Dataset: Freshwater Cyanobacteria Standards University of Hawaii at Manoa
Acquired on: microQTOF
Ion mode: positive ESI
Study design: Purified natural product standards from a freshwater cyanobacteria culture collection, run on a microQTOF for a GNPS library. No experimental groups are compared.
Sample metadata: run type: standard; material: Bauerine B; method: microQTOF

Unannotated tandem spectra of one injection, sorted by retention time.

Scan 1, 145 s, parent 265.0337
mz,intensity
180.068,7
215.040,16
221.992,7
224.993,7
229.059,9
249.000,11
250.012,91
251.017,23
252.006,59
265.035,100

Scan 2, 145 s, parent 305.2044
mz,intensity
169.087,43
181.091,28
195.104,42
223.135,30
250.157,85
262.160,30
278.214,30
288.184,33
289.179,37
305.203,100

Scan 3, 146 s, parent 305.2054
mz,intensity
167.079,34
168.088,33
169.079,36
194.105,30
205.089,34
222.132,30
233.126,30
250.168,55
278.200,33
305.203,100

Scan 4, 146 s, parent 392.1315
mz,intensity
159.980,7
235.993,9
251.018,40
252.017,12
253.016,24
265.955,7
277.024,11
280.997,8
290.038,8
392.135,100

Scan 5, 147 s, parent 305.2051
mz,intensity
169.087,32
235.996,20
250.159,45
251.022,26
253.021,21
262.164,32
278.199,26
288.176,26
289.172,19
305.203,100

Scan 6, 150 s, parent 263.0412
mz,intensity
202.042,3
203.031,5
214.030,5
215.044,13
235.135,4
247.015,100
248.019,65
249.014,29
250.017,9
253.819,4

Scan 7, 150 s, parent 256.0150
mz,intensity
203.024,5
217.044,5
218.045,11
237.992,19
238.996,54
239.991,100
240.991,11
253.016,12
254.020,54
256.015,10

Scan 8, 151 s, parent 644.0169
mz,intensity
251.018,47
252.025,15
253.016,66
275.044,13
277.152,12
370.032,15
371.026,23
584.131,13
641.040,13
644.021,100

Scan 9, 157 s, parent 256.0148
mz,intensity
203.023,6
217.043,6
218.046,11
237.992,21
238.995,52
239.990,100
240.992,10
253.016,13
254.020,49
256.015,11

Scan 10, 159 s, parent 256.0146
mz,intensity
203.024,5
217.043,4
218.045,11
237.992,20
238.995,55
239.991,100
240.992,11
253.017,14
254.020,50
256.015,10

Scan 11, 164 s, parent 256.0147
mz,intensity
217.043,6
218.045,11
219.048,5
237.992,23
238.995,54
239.991,100
240.992,9
253.016,12
254.020,50
256.016,12

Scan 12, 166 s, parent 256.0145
mz,intensity
203.023,6
217.043,6
218.045,13
237.993,20
238.996,53
239.991,100
240.992,10
253.016,14
254.020,55
256.016,12
